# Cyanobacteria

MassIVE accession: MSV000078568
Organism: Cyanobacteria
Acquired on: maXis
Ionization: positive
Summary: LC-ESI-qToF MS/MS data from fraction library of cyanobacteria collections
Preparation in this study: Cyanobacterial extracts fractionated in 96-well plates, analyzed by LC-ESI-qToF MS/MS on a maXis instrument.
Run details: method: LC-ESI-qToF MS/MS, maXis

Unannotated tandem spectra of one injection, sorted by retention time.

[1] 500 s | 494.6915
++ [10 to 30%]: 195.181, 265.113, 290.107, 325.274, 424.038, 437.114 | +++ [over 30%]: 226.948, 288.921, 423.326, 459.807

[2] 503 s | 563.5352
++ [10 to 30%]: 207.096, 293.221, 362.926, 499.344 | +++ [over 30%]: 221.188, 405.295, 406.297, 517.348, 529.384, 561.376

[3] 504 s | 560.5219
++ [10 to 30%]: 220.930, 403.282, 406.301, 483.341 | +++ [over 30%]: 288.924, 363.254, 405.298, 459.349, 517.350, 529.378

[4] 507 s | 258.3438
+++ [over 30%]: 87.116, 123.117, 125.137, 147.125, 150.999, 197.023, 202.929, 218.944, 256.258, 256.305

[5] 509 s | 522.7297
+++ [over 30%]: 173.078, 188.916, 227.187, 277.150, 279.137, 352.865, 439.860, 456.936, 484.956, 520.512

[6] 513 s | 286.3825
++ [10 to 30%]: 118.141, 144.102, 156.977, 206.953, 245.083, 268.303, 268.953 | +++ [over 30%]: 220.935, 284.295, 284.331

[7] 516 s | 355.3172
+++ [over 30%]: 129.068, 134.979, 179.180, 230.997, 279.125, 279.201, 288.922, 308.187, 313.185, 331.256

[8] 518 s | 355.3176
++ [10 to 30%]: 152.048, 217.871, 220.935, 224.956, 265.139, 265.931, 325.214, 353.266 | +++ [over 30%]: 288.923, 353.307

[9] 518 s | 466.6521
+++ [over 30%]: 242.277, 262.199, 269.247, 271.259, 274.928, 286.280, 319.256, 330.911, 353.269, 355.222

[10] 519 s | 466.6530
+++ [over 30%]: 107.966, 109.102, 158.018, 217.965, 235.079, 255.957, 355.227, 365.273, 370.421, 464.288

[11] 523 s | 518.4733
+++ [over 30%]: 155.105, 226.948, 235.135, 293.200, 323.201, 340.867, 405.850, 445.310, 515.389, 516.365

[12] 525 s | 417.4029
+++ [over 30%]: 226.953, 237.104, 239.090, 281.907, 288.921, 311.304, 329.252, 350.891, 391.146, 415.276

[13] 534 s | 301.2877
+ [up to 10%]: 214.221 | ++ [10 to 30%]: 103.073, 201.195, 222.230, 239.235, 240.236, 257.246, 259.253, 276.261 | +++ [over 30%]: 258.249

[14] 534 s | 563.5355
+++ [over 30%]: 221.186, 237.183, 393.292, 405.297, 499.333, 517.347, 518.352, 529.388, 561.129, 561.417

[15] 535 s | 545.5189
+++ [over 30%]: 177.098, 221.189, 251.156, 347.182, 364.293, 405.300, 406.298, 445.320, 461.334, 543.373

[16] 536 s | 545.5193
+++ [over 30%]: 335.258, 349.203, 364.297, 405.298, 419.328, 420.318, 458.343, 527.360, 528.375, 543.368

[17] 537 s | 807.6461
+++ [over 30%]: 202.116, 219.102, 295.200, 313.210, 318.113, 366.241, 368.201, 398.229, 464.191, 551.437

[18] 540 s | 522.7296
+++ [over 30%]: 119.086, 189.108, 248.130, 251.170, 270.311, 271.318, 381.280, 404.243, 519.397, 520.589

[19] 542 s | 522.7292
+++ [over 30%]: 111.114, 133.090, 151.107, 262.174, 291.217, 312.840, 349.235, 351.257, 475.474, 519.039

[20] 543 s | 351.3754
++ [10 to 30%]: 176.141, 226.945, 331.320, 344.122 | +++ [over 30%]: 295.192, 302.256, 303.272, 304.264, 331.226, 349.184

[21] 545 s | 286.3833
+++ [over 30%]: 284.294

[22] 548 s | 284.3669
+++ [over 30%]: 69.881, 106.097, 137.121, 138.136, 139.111, 246.000, 247.241, 247.954, 268.303, 269.299

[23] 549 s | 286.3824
++ [10 to 30%]: 103.943, 145.124, 227.065, 284.339 | +++ [over 30%]: 284.293

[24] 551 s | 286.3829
++ [10 to 30%]: 108.913, 130.120, 145.124, 157.131, 226.010, 243.240, 254.178, 284.338 | +++ [over 30%]: 220.933, 284.293

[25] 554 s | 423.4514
+++ [over 30%]: 211.029, 216.921, 226.085, 283.734, 288.922, 295.195, 313.207, 331.210, 338.915, 341.205

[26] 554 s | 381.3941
++ [10 to 30%]: 99.950, 127.112, 161.127, 298.859, 306.258, 365.376, 375.116, 378.798 | +++ [over 30%]: 109.100, 239.242

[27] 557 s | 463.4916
+++ [over 30%]: 175.155, 205.123, 214.250, 237.116, 242.279, 327.227, 356.767, 369.836, 374.889, 460.798

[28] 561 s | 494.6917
++ [10 to 30%]: 158.983, 308.798, 423.297, 491.357, 492.439, 492.549 | +++ [over 30%]: 226.945, 242.280, 270.317, 288.923

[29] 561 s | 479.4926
++ [10 to 30%]: 195.099, 203.981, 306.683, 363.291, 363.344, 393.301, 406.303, 407.314 | +++ [over 30%]: 221.188, 405.297

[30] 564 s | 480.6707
+++ [over 30%]: 209.119, 215.055, 230.931, 233.174, 267.149, 269.963, 330.242, 377.304, 422.757, 429.370

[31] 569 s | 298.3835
++ [10 to 30%]: 257.266 | +++ [over 30%]: 256.263

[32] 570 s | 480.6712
+++ [over 30%]: 126.096, 155.103, 226.952, 270.312, 288.919, 345.163, 377.259, 405.765, 441.116, 446.730

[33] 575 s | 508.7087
+++ [over 30%]: 171.100, 180.186, 226.950, 268.148, 282.309, 301.182, 471.819, 474.823, 492.554, 505.350

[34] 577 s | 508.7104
+++ [over 30%]: 127.076, 226.958, 257.207, 270.328, 330.832, 371.161, 405.280, 439.141, 474.359, 506.562

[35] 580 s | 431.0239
+ [up to 10%]: 135.083, 161.090, 294.936, 314.337, 429.149, 429.341 | ++ [10 to 30%]: 158.963, 429.234, 429.305 | +++ [over 30%]: 226.952

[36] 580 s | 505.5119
+++ [over 30%]: 136.056, 226.987, 228.242, 237.180, 251.126, 363.280, 394.269, 404.292, 445.332, 503.366

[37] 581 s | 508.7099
+++ [over 30%]: 195.100, 252.882, 270.313, 373.165, 404.320, 433.316, 445.326, 488.377, 492.543, 506.382

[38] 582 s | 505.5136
+++ [over 30%]: 221.183, 393.293, 403.280, 404.297, 404.327, 445.323, 446.327, 487.367, 488.398, 503.355

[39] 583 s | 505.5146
+++ [over 30%]: 184.883, 284.294, 351.251, 363.240, 404.325, 405.300, 417.297, 445.331, 487.376, 503.361

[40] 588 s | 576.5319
+++ [over 30%]: 158.967, 226.958, 320.178, 441.305, 442.888, 489.353, 505.385, 565.871, 573.327, 573.409

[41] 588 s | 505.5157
+++ [over 30%]: 221.185, 256.262, 270.313, 289.055, 320.862, 371.157, 375.284, 403.291, 437.356, 503.377

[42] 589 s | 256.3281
+++ [over 30%]: 98.094, 136.165, 151.100, 178.999, 188.985, 193.190, 215.005, 218.018, 231.055, 238.183

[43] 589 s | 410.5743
+++ [over 30%]: 214.256, 242.285, 267.933, 299.196, 328.159, 370.766, 399.278, 408.214

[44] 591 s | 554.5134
+++ [over 30%]: 220.998, 226.947, 271.167, 374.261, 427.323, 468.371, 509.359, 543.394, 551.891, 552.403

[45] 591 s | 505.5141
+++ [over 30%]: 123.040, 125.061, 242.920, 254.289, 256.293, 371.150, 403.291, 417.297, 502.357, 503.410

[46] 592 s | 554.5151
+++ [over 30%]: 158.963, 162.944, 358.257, 362.912, 467.360, 492.558, 524.875, 543.393, 551.628, 552.394

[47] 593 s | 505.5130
+++ [over 30%]: 184.891, 206.084, 220.939, 289.181, 322.275, 395.332, 404.312, 445.319, 477.406, 503.310

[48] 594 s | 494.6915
++ [10 to 30%]: 220.936, 288.922, 362.921, 430.924, 491.362, 491.429, 492.259 | +++ [over 30%]: 226.952, 270.317, 492.546

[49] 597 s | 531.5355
+++ [over 30%]: 195.099, 221.186, 363.289, 364.290, 393.299, 405.295, 465.219, 513.389, 514.400, 529.371

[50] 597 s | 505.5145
+++ [over 30%]: 165.122, 177.114, 257.261, 257.305, 363.249, 388.850, 405.305, 499.336, 502.377, 503.301

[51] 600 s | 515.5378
++ [10 to 30%]: 173.097, 218.159, 242.926, 265.937, 297.234, 417.305, 512.563 | +++ [over 30%]: 425.758, 489.389, 513.390

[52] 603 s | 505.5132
+++ [over 30%]: 209.123, 293.210, 309.197, 356.816, 405.294, 406.301, 407.302, 433.332, 445.325, 447.339

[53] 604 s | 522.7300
+++ [over 30%]: 78.919, 185.890, 262.225, 270.313, 271.316, 320.862, 359.222, 456.349, 489.277, 520.579

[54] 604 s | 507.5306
+++ [over 30%]: 221.187, 235.127, 293.208, 335.251, 391.317, 392.325, 421.330, 433.332, 434.333, 489.392

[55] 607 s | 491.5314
++ [10 to 30%]: 454.315, 488.334 | +++ [over 30%]: 226.948, 242.286, 270.315, 453.311, 455.310, 488.832, 489.296, 489.387

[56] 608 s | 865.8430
++ [10 to 30%]: 212.138, 258.098, 477.115, 491.396, 530.768 | +++ [over 30%]: 226.951, 362.928, 492.417, 728.768, 811.409

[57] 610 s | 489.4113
+ [up to 10%]: 233.129, 235.128, 456.311, 487.358 | ++ [10 to 30%]: 455.307 | +++ [over 30%]: 453.311, 454.314

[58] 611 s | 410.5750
+++ [over 30%]: 140.957, 193.110, 211.200, 223.136, 283.225, 286.136, 371.173, 372.166, 408.278, 408.402

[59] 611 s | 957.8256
++ [10 to 30%]: 226.952, 255.111, 454.311, 455.308, 492.285, 494.565 | +++ [over 30%]: 453.311, 489.286, 490.289, 491.282

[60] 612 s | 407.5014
+ [up to 10%]: 139.121, 211.206, 292.279, 300.029, 322.246, 341.289, 365.262, 404.348 | ++ [10 to 30%]: 210.203 | +++ [over 30%]: 209.200

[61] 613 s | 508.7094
++ [10 to 30%]: 407.281 | +++ [over 30%]: 207.097, 224.022, 371.166, 405.294, 425.318, 471.697, 474.257, 489.383, 492.542

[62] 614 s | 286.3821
++ [10 to 30%]: 220.927, 228.100, 263.884, 265.810 | +++ [over 30%]: 123.005, 145.009, 206.027, 212.886, 284.295

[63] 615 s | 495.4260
++ [10 to 30%]: 158.962, 242.283, 244.265, 362.926, 492.547 | +++ [over 30%]: 226.952, 493.551

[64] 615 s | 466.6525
+++ [over 30%]: 111.045, 170.156, 214.254, 242.283, 264.932, 267.207, 269.215, 407.306, 464.312, 464.775

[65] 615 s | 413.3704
+++ [over 30%]: 151.110, 200.952, 267.969, 277.919, 286.132, 301.139, 302.148, 371.166, 410.471, 411.468

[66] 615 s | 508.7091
+++ [over 30%]: 221.187, 226.951, 256.302, 282.312, 293.200, 405.300, 413.264, 433.327, 505.376, 505.453

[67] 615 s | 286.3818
++ [10 to 30%]: 196.976 | +++ [over 30%]: 112.981, 205.191, 221.985, 239.032, 251.047, 255.112, 284.298

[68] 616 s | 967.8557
+ [up to 10%]: 226.950, 288.928, 466.535, 467.537, 496.566, 497.299 | ++ [10 to 30%]: 495.570, 496.299 | +++ [over 30%]: 494.564, 495.298

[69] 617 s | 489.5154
+++ [over 30%]: 159.113, 163.152, 216.919, 305.131, 361.189, 453.314, 473.313, 482.332, 487.263, 487.374

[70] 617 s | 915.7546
+ [up to 10%]: 301.141, 487.270, 489.271, 524.252, 526.253 | ++ [10 to 30%]: 414.269, 523.245, 525.242, 527.241 | +++ [over 30%]: 413.267

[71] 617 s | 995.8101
+ [up to 10%]: 226.950, 489.392, 491.402, 497.304, 522.597 | ++ [10 to 30%]: 494.567, 495.569, 525.243 | +++ [over 30%]: 495.301, 496.303

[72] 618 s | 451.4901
+++ [over 30%]: 237.146, 287.976, 335.120, 336.126, 349.807, 373.165, 413.266, 448.364, 449.152, 449.361

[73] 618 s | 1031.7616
++ [10 to 30%]: 490.271, 524.251, 528.246 | +++ [over 30%]: 451.295, 487.271, 489.268, 523.246, 525.245, 526.247, 527.242

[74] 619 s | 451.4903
+++ [over 30%]: 152.075, 169.992, 211.061, 227.094, 231.787, 261.124, 318.947, 393.159, 413.267, 449.189

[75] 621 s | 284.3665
+++ [over 30%]: 138.054, 140.105, 177.127, 183.149, 218.918, 242.071, 266.265, 266.289, 268.298, 269.090

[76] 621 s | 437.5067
+++ [over 30%]: 121.101, 141.998, 225.105, 253.895, 325.684, 361.340, 366.880, 371.161, 434.365, 435.340

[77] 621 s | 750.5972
+ [up to 10%]: 245.155, 252.864, 461.272, 693.346, 746.838 | ++ [10 to 30%]: 712.380, 747.866 | +++ [over 30%]: 709.379, 710.387, 711.378

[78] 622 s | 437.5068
+++ [over 30%]: 123.022, 184.894, 197.199, 224.174, 301.175, 320.872, 371.169, 374.784, 403.368, 435.383

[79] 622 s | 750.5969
+ [up to 10%]: 252.876, 310.921, 746.613, 746.850, 748.702 | ++ [10 to 30%]: 226.949, 712.386 | +++ [over 30%]: 709.378, 710.382, 711.384

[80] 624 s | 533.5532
+++ [over 30%]: 247.130, 404.322, 405.302, 445.328, 446.326, 485.359, 495.300, 515.407, 516.408, 531.401

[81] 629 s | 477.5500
+++ [over 30%]: 123.115, 226.953, 249.143, 254.283, 330.137, 362.211, 411.194, 474.805, 475.325, 475.395

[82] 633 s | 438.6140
+++ [over 30%]: 186.898, 226.945, 259.058, 306.893, 347.793, 360.184, 371.162, 399.254, 436.341

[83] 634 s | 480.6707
+++ [over 30%]: 203.124, 218.923, 220.173, 256.298, 347.192, 355.239, 404.856, 414.274, 477.422, 478.428

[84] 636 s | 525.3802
+ [up to 10%]: 452.298 | ++ [10 to 30%]: 451.295, 488.277, 490.274, 491.269 | +++ [over 30%]: 487.273, 489.270, 522.597, 523.251, 523.601

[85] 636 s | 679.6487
+++ [over 30%]: 390.242, 407.270, 415.945, 437.394, 438.489, 519.367, 520.356, 525.252, 677.428, 677.491

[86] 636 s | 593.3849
++ [10 to 30%]: 451.294, 453.301, 487.271, 488.273, 489.269, 527.245 | +++ [over 30%]: 523.249, 524.248, 525.247, 526.249

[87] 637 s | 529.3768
+ [up to 10%]: 451.294 | ++ [10 to 30%]: 452.299, 453.296, 492.268, 526.247, 527.345 | +++ [over 30%]: 489.268, 490.270, 491.268, 527.244

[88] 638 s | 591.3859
++ [10 to 30%]: 184.886, 452.300, 453.297, 487.271, 489.272, 524.250, 527.239 | +++ [over 30%]: 523.247, 525.250, 526.251

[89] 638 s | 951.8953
++ [10 to 30%]: 226.950, 450.404, 452.297, 565.277 | +++ [over 30%]: 449.395, 487.272, 489.272, 523.248, 525.247, 527.241

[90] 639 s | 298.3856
+++ [over 30%]: 144.097, 184.888, 185.156, 199.236, 213.132, 222.967, 229.078, 252.882, 266.824, 296.294

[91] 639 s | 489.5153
+++ [over 30%]: 216.929, 218.915, 226.947, 289.752, 291.191, 449.396, 450.398, 453.302, 487.267, 487.312

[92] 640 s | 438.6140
+++ [over 30%]: 119.089, 186.222, 186.887, 214.252, 215.256, 226.951, 242.278, 301.178, 399.795, 422.438

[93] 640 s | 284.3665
+++ [over 30%]: 116.972, 126.125, 161.105, 202.872, 216.917, 217.121, 224.145, 251.195, 266.285, 267.214

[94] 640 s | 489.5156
++ [10 to 30%]: 292.204, 352.914, 422.398, 487.326, 487.505 | +++ [over 30%]: 291.188, 449.398, 450.396, 453.311, 486.504

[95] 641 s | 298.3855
+++ [over 30%]: 158.960, 182.894, 184.888, 210.036, 225.242, 226.954, 235.089, 256.266, 265.785, 296.295

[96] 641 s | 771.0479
++ [10 to 30%]: 135.023, 158.962, 228.957, 456.847, 473.073, 634.871 | +++ [over 30%]: 226.951, 362.925, 430.911, 498.905

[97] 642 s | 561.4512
+++ [over 30%]: 113.023, 277.839, 355.120, 425.133, 434.024, 525.329, 543.124, 558.560, 559.381, 559.506

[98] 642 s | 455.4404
+++ [over 30%]: 97.100, 184.888, 221.187, 242.009, 289.901, 292.284, 320.876, 385.171, 391.385, 420.343

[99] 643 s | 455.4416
++ [10 to 30%]: 135.060, 302.277 | +++ [over 30%]: 175.949, 184.886, 222.076, 320.861, 387.976, 419.346, 452.476, 453.256

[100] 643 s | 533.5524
++ [10 to 30%]: 247.129, 335.216, 393.298, 398.361, 444.334, 495.296, 516.411 | +++ [over 30%]: 445.326, 446.332, 515.404

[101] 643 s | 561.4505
+++ [over 30%]: 161.107, 288.922, 355.103, 362.927, 363.121, 430.298, 557.425, 558.556, 559.384, 559.522

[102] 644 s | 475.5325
++ [10 to 30%]: 405.340, 473.194 | +++ [over 30%]: 200.955, 270.974, 336.916, 411.032, 472.313, 472.479, 473.276, 473.355

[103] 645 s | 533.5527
++ [10 to 30%]: 221.187, 394.299, 446.331, 517.415 | +++ [over 30%]: 226.950, 393.295, 404.326, 445.328, 515.404, 516.410

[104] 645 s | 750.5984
+ [up to 10%]: 693.344, 713.383 | ++ [10 to 30%]: 712.384 | +++ [over 30%]: 709.380, 710.384, 711.380

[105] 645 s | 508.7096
+++ [over 30%]: 226.954, 238.945, 254.284, 256.263, 256.302, 282.312, 441.301, 467.536, 492.536, 506.562

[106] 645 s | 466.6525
+++ [over 30%]: 158.967, 168.899, 254.289, 299.846, 336.115, 378.275, 397.233, 443.238, 451.271, 463.299

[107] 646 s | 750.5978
+ [up to 10%]: 693.346 | ++ [10 to 30%]: 712.383 | +++ [over 30%]: 709.380, 710.384, 711.379

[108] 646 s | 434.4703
+++ [over 30%]: 184.889, 200.972, 214.253, 226.952, 227.956, 293.731, 320.860, 370.356, 376.342, 432.380

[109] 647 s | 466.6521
+++ [over 30%]: 122.883, 215.253, 216.127, 226.950, 251.203, 255.229, 305.134, 400.221, 463.287, 463.772

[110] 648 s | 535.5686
++ [10 to 30%]: 433.327 | +++ [over 30%]: 221.186, 237.184, 350.273, 363.287, 392.327, 405.295, 406.301, 445.329, 533.415

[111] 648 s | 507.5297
+++ [over 30%]: 221.187, 254.285, 255.286, 256.299, 257.210, 270.093, 309.204, 405.297, 406.308, 441.297

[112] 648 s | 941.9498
+ [up to 10%]: 455.309 | ++ [10 to 30%]: 453.310, 454.315, 477.416, 490.291, 492.286 | +++ [over 30%]: 475.411, 476.414, 489.287, 491.285

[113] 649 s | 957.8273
+ [up to 10%]: 454.313, 455.307, 494.565 | ++ [10 to 30%]: 453.310, 492.287, 493.283 | +++ [over 30%]: 489.288, 490.291, 491.285

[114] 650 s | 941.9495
+ [up to 10%]: 454.312, 477.418 | ++ [10 to 30%]: 453.310, 455.308, 490.288, 492.284 | +++ [over 30%]: 475.411, 476.416, 489.286, 491.284

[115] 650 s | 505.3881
+++ [over 30%]: 184.891, 207.095, 370.332, 377.223, 388.848, 431.367, 471.239, 490.405, 502.338, 502.489

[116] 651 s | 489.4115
+ [up to 10%]: 227.947, 231.148, 335.721, 351.263, 395.221, 456.308 | ++ [10 to 30%]: 216.924, 454.310, 455.307 | +++ [over 30%]: 453.310

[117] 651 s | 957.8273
++ [10 to 30%]: 226.951, 455.303, 492.284, 495.569, 507.405 | +++ [over 30%]: 453.308, 489.284, 491.283, 494.564, 510.563

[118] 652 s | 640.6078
+++ [over 30%]: 158.960, 215.154, 226.952, 283.256, 354.373, 362.922, 475.405, 637.462, 638.502, 638.675
